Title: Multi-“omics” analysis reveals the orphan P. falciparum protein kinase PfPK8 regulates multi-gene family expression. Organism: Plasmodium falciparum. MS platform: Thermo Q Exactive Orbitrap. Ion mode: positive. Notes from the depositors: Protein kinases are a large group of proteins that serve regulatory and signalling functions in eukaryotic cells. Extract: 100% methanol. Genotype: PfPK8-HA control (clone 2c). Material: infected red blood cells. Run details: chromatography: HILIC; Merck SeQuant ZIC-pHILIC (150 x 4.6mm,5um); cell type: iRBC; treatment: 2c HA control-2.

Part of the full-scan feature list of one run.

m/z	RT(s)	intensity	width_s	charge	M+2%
838.556	427	2.2e5	28	-	-
865.579	427	2.2e5	26	1	-
177.091	427	2.1e5	18	-	-
158.154	427	1.7e5	6	-	-
376.342	427	1.3e5	6	-	-
1133.309	427	1.1e5	11	-	-
211.133	427	1.1e5	18	-	-
906.258	427	1.7e5	7	-	-
951.818	427	1.4e5	14	-	-
787.541	427	1.3e5	31	-	-
884.770	427	1.3e5	17	-	-
798.539	427	1.3e5	8	-	-
928.826	428	1.2e5	17	-	-
348.202	428	1.1e5	6	-	-
788.772	429	1.2e5	7	-	-
882.605	430	8.8e5	83	-	-
661.560	430	1.4e5	10	-	-
615.403	430	1.2e5	10	-	-
854.575	432	2.6e5	23	-	-
786.534	434	3.1e5	50	-	-
195.123	435	6.7e5	9	-	-
171.113	435	2.3e5	33	-	-
355.063	435	2.0e5	7	-	-
453.344	436	1.8e5	9	-	-
212.149	436	1.6e5	9	-	-
855.577	436	1.3e5	33	-	-
814.558	437	1.9e5	33	-	-
97.065	437	1.5e5	5	-	-
87.518	437	1.4e5	8	-	-
784.516	437	1.1e5	20	-	-
762.532	438	2.7e5	29	1	-
215.139	438	1.7e5	11	-	-
476.250	439	1.2e5	9	-	-
132.965	440	1.3e5	5	-	-
87.735	442	2.5e5	18	-	-
168.123	442	2.2e5	20	-	-
130.050	442	1.5e5	9	-	-
172.169	443	2.6e5	33	-	-
146.081	443	2.5e5	26	-	-
156.175	443	1.3e5	26	-	-
132.065	443	1.2e5	3	-	-
419.315	443	1.1e5	13	-	-
821.741	443	1.1e5	24	-	-
144.138	446	4.5e5	59	-	-
818.714	446	3.7e5	41	-	-
200.201	446	3.0e5	40	-	-
276.196	446	2.1e5	27	-	-
239.127	446	1.6e5	4	-	-
288.180	446	1.4e5	17	-	-
837.683	446	1.3e5	17	-	-
364.196	446	1.3e5	5	-	-
400.243	446	1.2e5	10	-	-
753.564	446	1.1e5	9	-	-
841.714	447	7.4e5	47	1	-
839.699	447	3.0e5	38	-	-
123.055	447	2.5e5	36	-	-
177.091	447	1.9e5	20	-	-
921.771	447	1.1e5	8	-	-
139.075	448	1.3e5	22	-	-
376.233	448	1.3e5	12	-	-
90.185	448	1.1e5	12	-	-
829.716	449	3.4e5	41	-	-
87.400	449	1.3e5	8	-	-
136.021	449	1.1e5	12	-	-
497.337	450	1.1e5	9	-	-
813.555	450	1.4e5	5	-	-
228.196	450	1.2e5	5	-	-
146.980	451	4.8e5	85	-	-
87.630	451	1.1e5	7	-	-
835.667	451	1.1e5	23	-	-
188.128	452	2.5e5	16	-	-
840.703	452	2.0e5	18	-	-
830.718	452	1.7e5	26	-	-
276.144	452	1.4e5	23	-	-
392.228	452	1.3e5	15	-	-
243.123	452	1.2e5	7	-	-
243.207	452	1.1e5	13	-	-
90.633	453	5.3e5	43	-	-
827.700	453	3.2e5	29	-	-
130.966	455	2.5e5	8	-	-
87.518	455	2.0e5	18	-	-
284.222	455	1.9e5	11	-	-
251.164	455	1.8e5	19	-	-
220.118	455	1.2e5	13	-	-
290.160	456	2.7e5	32	-	-
232.154	456	2.1e5	23	-	-
169.086	457	5.3e5	61	-	-
195.065	457	5.2e5	14	-	-
217.107	457	3.5e5	57	-	-
234.133	457	3.0e5	44	-	-
800.673	457	3.0e5	21	-	-
204.123	457	2.2e5	40	-	-
153.091	457	1.6e5	6	-	-
116.070	457	1.6e5	20	-	-
90.185	457	1.5e5	12	-	-
758.624	457	1.2e5	12	-	-
149.023	458	1.2e6	34	-	-
90.409	458	7.7e5	35	-	-
171.101	458	3.4e5	42	-	-
90.745	458	2.7e5	42	-	-
123.080	458	2.1e5	10	-	-
246.170	458	1.5e5	14	-	-
227.128	458	1.5e5	10	-	-
313.176	458	1.3e5	9	-	-
187.096	458	1.3e5	6	-	-
185.117	458	1.2e5	6	-	-
294.206	458	1.2e5	8	-	-
812.615	458	1.1e5	10	-	-
801.683	459	9.7e5	32	1	15
843.729	459	5.6e5	47	-	-
90.521	459	3.9e5	40	-	-
87.519	459	2.2e5	8	-	-
90.406	459	1.8e5	24	-	-
141.091	459	1.7e5	7	-	-
831.700	459	1.2e5	5	-	-
733.620	460	1.3e6	19	1	8
144.982	460	1.0e6	118	-	-
759.637	460	8.7e5	16	1	20
799.668	460	6.4e5	29	-	-
318.191	460	3.4e5	29	-	-
155.107	460	3.3e5	8	-	-
378.212	460	3.3e5	41	-	-
362.217	460	2.8e5	31	-	-
233.915	460	2.5e5	17	-	-
262.165	460	2.4e5	38	-	-
157.086	460	2.4e5	8	-	-
304.175	460	2.4e5	16	-	-
235.913	460	2.1e5	9	-	-
177.055	460	2.0e5	15	-	-
260.149	460	1.9e5	8	-	-
278.160	460	1.9e5	30	-	-
828.702	460	1.8e5	23	-	-
773.652	460	1.8e5	17	-	-
256.165	460	1.8e5	6	-	-
348.202	460	1.7e5	24	-	-
175.096	460	1.6e5	6	-	-
170.154	460	1.6e5	12	-	-
320.170	460	1.5e5	11	-	-
322.186	460	1.5e5	5	-	-
111.080	460	1.4e5	4	-	-
181.122	460	1.3e5	6	-	-
103.955	460	1.3e5	6	-	-
285.254	460	1.3e5	22	-	-
123.092	460	1.2e5	9	-	-
257.138	460	1.2e5	7	-	-
334.186	461	3.5e5	31	-	-
192.138	461	3.5e5	36	-	-
757.622	461	3.4e5	14	-	-
129.102	461	3.2e5	10	-	-
173.117	461	2.2e5	7	-	-
207.124	461	2.1e5	10	-	-
114.091	461	2.0e5	7	-	-
115.075	461	1.8e5	21	-	-
201.160	461	1.7e5	12	-	-
109.101	461	1.5e5	5	-	-
745.620	461	1.4e5	9	-	-
320.207	461	1.3e5	9	-	-
175.892	462	2.0e5	7	-	-
300.202	462	1.6e5	8	-	-
619.478	462	1.5e5	9	-	-
184.066	462	1.5e5	10	-	-
195.138	462	1.3e5	12	-	-
240.142	462	1.3e5	6	-	-
143.118	462	1.2e5	10	-	-
729.590	463	1.2e6	11	1	-
239.149	463	2.4e5	10	-	-
184.075	463	2.2e5	10	-	-
809.654	463	1.7e5	24	-	-
783.637	463	1.6e5	9	-	-
276.181	463	1.5e5	11	-	-
717.589	464	1.1e6	9	1	11
198.149	464	1.1e6	10	-	-
195.123	464	7.8e5	9	-	-
402.268	464	7.2e5	62	1	-
230.139	464	6.8e5	21	-	-
195.149	464	6.8e5	5	-	-
313.249	464	4.8e5	17	-	-
250.118	464	4.1e5	44	-	-
226.144	464	4.1e5	10	-	-
274.165	464	3.9e5	7	-	-
221.175	464	3.8e5	3	-	-
312.217	464	3.6e5	7	-	-
151.032	464	2.3e5	8	-	-
201.112	464	2.2e5	6	-	-
211.133	464	1.9e5	7	-	-
455.322	464	1.9e5	3	-	-
202.216	464	1.8e5	4	-	-
661.520	464	1.8e5	4	-	-
328.260	464	1.7e5	11	-	-
393.311	464	1.6e5	14	-	-
428.373	465	7.6e5	6	1	-
213.160	465	6.0e5	8	-	-
189.113	465	5.1e5	9	-	-
282.279	465	4.2e5	5	-	-
314.244	465	3.7e5	5	-	-
244.190	465	2.0e5	4	-	-
667.513	466	1.2e6	4	-	-
138.091	466	1.0e6	6	-	-
520.340	466	8.7e5	8	-	-
422.409	466	7.1e5	5	-	-
510.392	466	5.9e5	8	-	-
437.312	466	4.9e5	6	-	-
447.836	466	2.6e5	7	-	-
113.334	467	1.3e6	6	-	-
439.327	467	9.4e5	8	-	-
583.323	467	8.8e5	5	-	-
396.395	467	8.8e5	5	-	-
526.314	467	8.4e5	4	-	-
428.312	467	7.0e5	5	-	-
478.292	467	6.7e5	7	-	-
315.228	467	6.5e5	4	-	-
423.431	467	4.6e5	7	-	-
187.144	467	3.4e5	7	-	-
257.150	467	3.2e5	4	-	-
343.222	467	2.7e5	8	-	-
130.086	468	1.3e6	6	-	-
168.123	468	1.1e6	5	-	-
203.139	468	1.0e6	6	-	-
457.338	468	9.6e5	5	-	-
169.876	468	9.5e5	4	-	-
677.495	468	8.7e5	5	-	-
631.735	468	8.6e5	8	-	-
456.245	468	8.3e5	5	-	-
357.238	468	8.2e5	6	-	-
678.501	468	7.3e5	3	-	-
393.223	468	6.9e5	4	-	-
473.335	468	6.9e5	5	-	-
641.005	468	6.9e5	7	-	-
100.112	468	5.8e5	5	-	-
271.074	468	5.4e5	9	-	-
223.108	468	3.5e5	5	-	-
494.360	468	3.3e5	7	-	-
211.144	468	2.9e5	5	-	-
246.171	468	2.2e5	6	-	-
360.363	469	1.3e6	6	1	-
189.123	469	1.2e6	24	-	-
482.360	469	1.2e6	7	-	-
298.310	469	1.1e6	6	-	-
566.427	469	1.1e6	6	2	-
214.253	469	9.8e5	8	-	-
330.337	469	9.2e5	8	-	-
334.259	469	8.8e5	8	-	-
508.376	469	7.8e5	7	-	-
475.324	469	7.2e5	7	-	-
134.081	469	6.7e5	3	-	-
500.271	469	6.6e5	6	-	-
469.840	469	6.4e5	3	-	-
202.144	469	6.2e5	7	-	-
244.264	469	5.8e5	5	-	-
248.149	469	5.0e5	7	-	-
226.180	469	3.2e5	8	-	-
510.355	469	3.0e5	6	-	-
471.321	469	2.9e5	10	-	-
100.109	469	2.7e5	8	-	-
215.129	469	2.7e5	7	-	-
520.239	470	1.2e6	5	-	-
270.315	470	1.1e6	7	-	-
239.139	470	1.1e6	6	-	-
654.113	470	1.1e6	4	-	-
525.880	470	1.0e6	6	-	-
442.266	470	9.9e5	6	-	-
85.064	470	8.5e5	5	-	-
324.228	470	6.6e5	6	-	-
347.249	470	5.5e5	5	-	-
339.251	471	1.2e6	5	2	-
227.677	471	7.2e5	7	-	-
465.345	471	6.4e5	5	-	-
258.181	471	5.9e5	6	-	-
325.358	471	5.2e5	6	-	-
307.212	471	5.2e5	6	-	-
670.442	471	4.8e5	7	-	-
351.251	471	4.2e5	8	-	-
284.295	471	4.2e5	7	-	-
358.234	471	2.9e5	48	-	-
124.039	471	1.0e6	10	-	-
735.572	471	5.9e5	16	-	-
774.599	471	5.4e5	15	1	-
640.586	471	5.3e5	38	-	-
787.601	471	4.9e5	15	-	-
784.583	471	4.9e5	17	-	-
733.617	471	4.5e5	3	-	-
256.639	471	4.1e5	4	-	-
272.295	471	3.8e5	8	-	-
732.552	471	3.7e5	39	1	-
801.684	471	3.7e5	9	-	-
167.093	471	3.1e5	6	-	-
297.156	471	3.0e5	7	-	-
87.623	471	2.0e5	5	-	-
204.087	471	1.7e5	12	-	-
302.566	471	1.5e5	9	-	-
669.438	472	7.4e5	8	2	-
790.557	472	4.6e5	57	-	-
748.579	472	4.1e5	17	-	-
661.196	472	3.5e5	5	-	-
265.644	472	3.5e5	6	-	-
810.597	472	2.6e5	13	-	-
277.730	472	2.6e5	6	-	-
776.613	472	2.2e5	11	-	-
461.833	472	2.0e5	3	-	-
90.409	472	1.9e5	4	-	-
1134.784	472	1.8e5	5	-	-
645.407	472	1.6e5	10	-	-
340.303	473	8.5e5	4	-	-
612.555	473	4.9e5	49	-	-
768.552	473	2.9e5	46	-	-
204.123	473	2.6e5	23	-	-
841.716	473	2.5e5	13	-	-
756.552	473	2.0e5	8	-	-
419.212	473	1.9e5	7	-	-
90.633	473	1.8e5	9	-	-
759.635	473	1.4e5	4	-	-
789.676	473	1.1e5	20	-	-
147.076	474	7.5e5	14	-	-
785.587	474	1.7e5	14	-	-
577.518	474	1.2e5	23	-	-
299.081	475	7.1e5	11	-	-
90.409	475	1.6e5	10	-	-
87.624	475	1.6e5	10	-	-
719.541	476	4.9e5	56	1	26
799.669	476	1.7e5	11	-	-
311.143	476	1.6e5	23	-	-
706.535	476	1.2e5	6	-	-
163.042	477	2.6e5	10	-	-
692.521	477	2.2e5	19	1	-
312.363	477	1.3e5	9	-	-
101.071	478	4.7e5	21	-	-
745.556	478	2.6e5	20	-	-
791.560	478	2.5e5	49	-	-
639.575	478	2.0e5	34	-	-
848.768	478	1.5e5	25	-	-
670.866	478	1.4e5	7	-	-
872.768	478	1.4e5	24	-	-
671.622	478	1.4e5	9	-	-
811.600	478	1.2e5	20	-	-
212.952	478	1.2e5	10	-	-
634.538	478	1.1e5	9	-	-
538.250	478	1.1e5	13	-	-
156.175	479	1.5e5	12	-	-
610.540	479	1.2e5	14	-	-
815.989	479	1.1e5	7	-	-
276.144	479	1.1e5	40	-	-
340.204	480	3.2e5	5	-	-
90.633	480	1.4e5	4	-	-
206.139	480	1.3e5	10	-	-
829.715	480	1.3e5	7	-	-
743.540	480	1.2e5	13	-	-
104.070	481	4.2e5	71	-	-
882.606	481	3.0e5	57	1	-
276.196	481	1.8e5	15	-	-
310.139	482	9.9e5	31	-	-
269.161	482	8.1e5	36	-	-
171.102	482	3.2e5	70	-	-
340.225	482	3.0e5	15	-	-
234.133	482	2.9e5	73	-	-
782.568	482	2.4e5	37	1	-
613.559	482	2.2e5	14	-	-
641.589	482	1.8e5	35	-	-
115.075	482	1.7e5	18	-	-
314.342	482	1.5e5	15	-	-
143.070	482	1.5e5	22	-	-
141.091	482	1.5e5	20	-	-
404.200	482	1.5e5	24	-	-
419.315	482	1.4e5	25	-	-
770.565	482	1.3e5	23	-	-
196.133	482	1.2e5	14	-	-
101.060	482	1.2e5	14	-	-
139.075	482	1.1e5	19	-	-
179.107	483	5.4e5	21	-	-
130.966	483	3.5e5	13	-	-
235.173	483	2.6e5	14	-	-
132.965	483	2.2e5	7	-	-
255.145	483	2.0e5	51	-	-
808.585	483	1.7e5	13	-	-
113.060	483	1.7e5	18	-	-
246.133	483	1.6e5	29	-	-
157.086	483	1.6e5	9	-	-
265.180	483	1.5e5	47	-	-
362.217	483	1.5e5	47	-	-
161.081	483	1.4e5	5	-	-
336.201	483	1.2e5	18	-	-
189.113	483	1.1e5	16	-	-
127.075	483	1.1e5	17	-	-
837.682	483	1.1e5	9	-	-
314.280	484	6.1e5	61	-	-
340.717	484	2.4e5	9	-	-
263.096	484	1.9e5	12	-	-
87.624	484	1.3e5	10	-	-
216.179	484	1.2e5	16	-	-
195.065	484	1.2e5	18	-	-
842.718	484	1.2e5	25	-	-
349.264	484	1.1e5	8	-	-
680.423	484	1.1e5	11	-	-
300.779	484	1.1e5	13	-	-
136.022	485	1.3e5	22	-	-
119.089	487	1.2e5	9	-	-
155.106	489	1.3e5	15	-	-
122.081	489	1.2e5	23	-	-
129.102	489	1.2e5	15	-	-
348.774	489	1.2e5	40	-	-
531.255	490	3.7e5	27	1	-
